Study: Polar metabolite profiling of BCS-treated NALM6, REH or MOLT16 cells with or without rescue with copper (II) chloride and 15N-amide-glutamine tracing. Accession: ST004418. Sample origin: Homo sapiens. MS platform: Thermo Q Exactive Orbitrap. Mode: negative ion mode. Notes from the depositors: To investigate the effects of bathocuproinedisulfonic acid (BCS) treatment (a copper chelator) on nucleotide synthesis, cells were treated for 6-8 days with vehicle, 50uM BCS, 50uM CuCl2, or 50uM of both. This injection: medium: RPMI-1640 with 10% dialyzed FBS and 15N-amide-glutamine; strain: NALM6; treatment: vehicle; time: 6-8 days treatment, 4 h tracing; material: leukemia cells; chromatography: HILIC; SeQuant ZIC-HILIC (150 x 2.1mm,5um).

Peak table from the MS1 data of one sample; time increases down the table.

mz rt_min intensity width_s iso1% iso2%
258.872 4.94 1.3e6 4 - -
364.991 4.94 1.1e6 6 - -
200.984 4.96 1.9e6 6 - -
260.003 4.96 1.2e6 4 - -
236.969 4.96 1.1e6 4 - -
260.097 4.98 1.3e6 9 - -
108.005 4.99 2.3e6 32 - -
261.990 4.99 2.3e6 26 - -
259.999 5.01 1.1e6 6 - -
261.222 5.01 9.8e5 19 - -
155.978 5.01 2.5e6 12 - -
241.975 5.01 2.3e6 15 - -
395.015 5.01 2.0e6 6 - -
176.019 5.01 1.9e6 6 - -
306.844 5.01 1.9e6 15 - -
258.875 5.01 1.9e6 15 - -
88.107 5.01 1.8e6 16 - -
78.906 5.01 1.3e6 6 - -
307.130 5.03 2.0e6 13 - -
173.027 5.06 1.9e6 6 - -
227.012 5.06 1.5e6 10 - -
258.187 5.08 7.2e5 62 - -
246.970 5.08 1.9e6 13 - -
201.998 5.08 1.8e6 13 - -
94.981 5.08 1.7e6 7 - -
76.748 5.08 1.3e6 12 - -
257.952 5.11 2.0e6 3 - -
198.015 5.11 2.0e6 6 - -
263.972 5.11 2.0e6 17 - -
302.015 5.11 1.6e6 13 - -
141.987 5.11 1.4e6 6 - -
309.993 5.11 1.3e6 10 - -
259.964 5.11 1.2e6 13 - -
275.013 5.11 7.9e5 6 - -
139.031 5.13 2.4e6 12 - -
396.177 5.13 1.5e6 6 - -
259.096 5.16 1.8e6 13 - -
260.094 5.16 1.6e6 41 - -
258.872 5.16 1.4e6 10 - -
395.764 5.16 9.9e5 7 - -
243.991 5.17 7.2e5 10 - -
259.998 5.20 1.1e6 9 - -
218.991 5.20 2.0e6 7 - -
310.978 5.23 1.6e6 13 - -
286.972 5.25 1.6e6 15 - -
305.979 5.25 2.2e6 20 - -
306.844 5.25 2.0e6 19 - -
126.988 5.25 1.5e6 6 - -
236.969 5.25 1.0e6 7 - -
227.012 5.28 1.9e6 6 - -
88.107 5.30 2.3e6 7 - -
147.016 5.30 2.1e6 6 - -
261.990 5.32 2.2e6 30 - -
428.933 5.32 1.8e6 9 - -
277.990 5.35 2.0e6 19 - -
259.096 5.37 1.7e6 10 - -
259.967 5.37 1.6e6 3 - -
307.129 5.39 1.9e6 30 - -
260.095 5.39 1.8e6 12 - -
82.996 5.40 2.0e6 9 - -
258.030 5.40 1.9e6 8 - -
275.013 5.40 1.4e6 6 - -
258.012 5.42 2.3e6 5 - -
176.019 5.42 1.9e6 6 - -
243.991 5.42 1.9e6 23 - -
78.906 5.42 1.8e6 33 - -
259.960 5.42 1.7e6 4 - -
260.090 5.45 1.8e6 9 - -
167.006 5.47 2.3e6 12 - -
200.984 5.47 2.3e6 9 - -
227.012 5.47 1.7e6 9 - -
263.972 5.47 1.7e6 4 - -
152.987 5.49 2.2e6 6 - -
152.986 5.52 2.5e6 6 - -
247.978 5.54 1.8e6 13 - -
198.987 5.54 1.8e6 9 - -
261.222 5.56 1.3e6 38 - -
245.977 5.57 1.3e6 10 - -
310.977 5.57 1.1e6 7 - -
218.991 5.59 2.2e6 12 - -
306.844 5.59 2.1e6 26 - -
108.005 5.59 2.0e6 10 - -
305.979 5.59 1.8e6 15 - -
229.895 5.59 1.5e6 6 - -
147.016 5.59 1.4e6 7 - -
307.130 5.62 2.2e6 3 - -
230.996 5.62 1.9e6 6 - -
246.986 5.64 2.4e6 4 - -
228.009 5.64 2.1e6 17 - -
126.970 5.64 2.0e6 6 - -
259.999 5.64 1.8e6 9 - -
76.748 5.64 1.4e6 12 - -
246.970 5.64 1.2e6 6 - -
395.015 5.66 2.2e6 17 - -
259.964 5.66 1.5e6 15 - -
260.097 5.69 1.5e6 5 - -
229.975 5.71 2.4e6 5 - -
215.988 5.71 2.3e6 10 - -
263.972 5.71 1.6e6 13 - -
178.988 5.71 1.3e6 10 - -
88.107 5.74 1.5e6 7 - -
244.008 5.74 1.5e6 6 - -
396.181 5.74 1.4e6 4 - -
309.994 5.74 1.2e6 9 - -
257.934 5.76 1.1e6 4 - -
153.990 5.76 1.7e6 7 - -
138.944 5.76 1.6e6 10 - -
78.906 5.76 1.3e6 6 - -
260.092 5.76 1.3e6 12 - -
395.166 5.78 2.0e6 13 - -
229.999 5.78 2.0e6 8 - -
168.047 5.78 1.7e6 13 - -
258.028 5.78 1.4e6 4 - -
229.975 5.78 1.3e6 6 - -
147.016 5.78 1.3e6 6 - -
255.235 5.78 1.1e6 6 - -
257.948 5.78 9.7e5 3 - -
140.992 5.81 1.6e6 10 - -
257.952 5.81 1.1e6 9 - -
258.016 5.81 1.1e6 7 - -
198.015 5.83 2.4e6 17 - -
139.999 5.83 1.3e6 28 - -
128.037 5.83 1.2e6 6 - -
257.944 5.83 9.3e5 8 - -
80.965 5.86 2.4e6 15 - -
165.998 5.86 2.3e6 20 - -
137.106 5.86 2.2e6 23 - -
123.016 5.86 1.8e6 7 - -
246.006 5.86 1.3e6 15 - -
382.982 5.86 1.0e6 3 - -
246.985 5.88 8.7e5 7 - -
274.001 5.90 2.4e6 8 - -
200.985 5.91 2.5e6 6 - -
292.965 5.91 1.5e6 9 - -
396.934 5.91 1.4e6 7 - -
151.995 5.91 1.1e6 9 - -
259.875 5.91 5.1e5 9 - -
257.876 5.93 2.0e6 12 - -
152.986 5.93 2.5e6 7 - -
122.026 5.93 2.1e6 6 - -
94.996 5.93 2.1e6 10 - -
138.970 5.93 1.8e6 7 - -
307.131 5.93 1.5e6 6 - -
259.972 5.93 1.4e6 10 - -
157.013 5.93 1.4e6 7 - -
199.992 5.93 1.2e6 6 - -
260.097 5.93 6.8e5 4 - -
302.015 5.93 6.6e5 6 - -
259.966 5.93 5.6e5 12 - -
270.043 5.95 7.9e5 6 - -
123.017 5.98 2.5e6 19 - -
140.992 6.00 6.4e5 6 - -
200.014 6.00 6.0e5 7 - -
183.989 6.03 1.8e6 29 - -
258.028 6.03 1.4e6 7 - -
138.993 6.03 1.4e6 7 - -
202.988 6.03 1.2e6 15 - -
306.967 6.03 1.2e6 6 - -
257.939 6.03 1.0e6 6 - -
207.983 6.03 8.9e5 15 - -
229.999 6.03 7.4e5 6 - -
122.009 6.03 5.9e5 7 - -
139.011 6.03 5.7e5 6 - -
306.842 6.03 5.6e5 10 - -
141.987 6.03 4.9e5 7 - -
259.871 6.03 4.8e5 3 - -
382.982 6.03 4.6e5 9 - -
242.177 6.03 4.1e5 5 - -
260.091 6.03 3.8e5 4 - -
259.096 6.05 4.2e5 6 - -
594.979 6.05 2.3e6 3 - -
321.985 6.05 2.2e6 4 - -
87.997 6.05 1.8e6 4 - -
394.880 6.05 6.7e5 6 - -
396.176 6.05 6.0e5 3 - -
218.991 6.05 5.6e5 12 - -
587.996 6.05 5.3e5 6 - -
338.958 6.08 5.8e5 6 - -
243.985 6.10 9.9e5 11 - -
260.094 6.10 5.1e5 7 - -
258.024 6.10 4.2e5 6 - -
286.920 6.10 3.8e5 7 - -
258.008 6.13 1.1e6 7 - -
199.992 6.13 7.2e5 15 - -
175.026 6.13 6.9e5 7 - -
178.988 6.13 3.9e5 7 - -
259.867 6.13 2.8e5 6 - -
394.757 6.14 2.4e6 6 - -
212.076 6.15 1.1e6 42 - -
247.978 6.15 2.9e5 6 - -
177.980 6.17 9.4e5 22 - -
83.014 6.17 8.7e5 15 - -
105.020 6.17 7.4e5 9 - -
108.005 6.17 7.2e5 6 - -
148.045 6.17 4.5e5 7 - -
293.176 6.17 3.8e5 6 - -
310.978 6.17 3.2e5 4 - -
394.916 6.19 7.0e5 16 - -
138.993 6.20 9.6e5 6 - -
152.986 6.20 9.5e5 9 - -
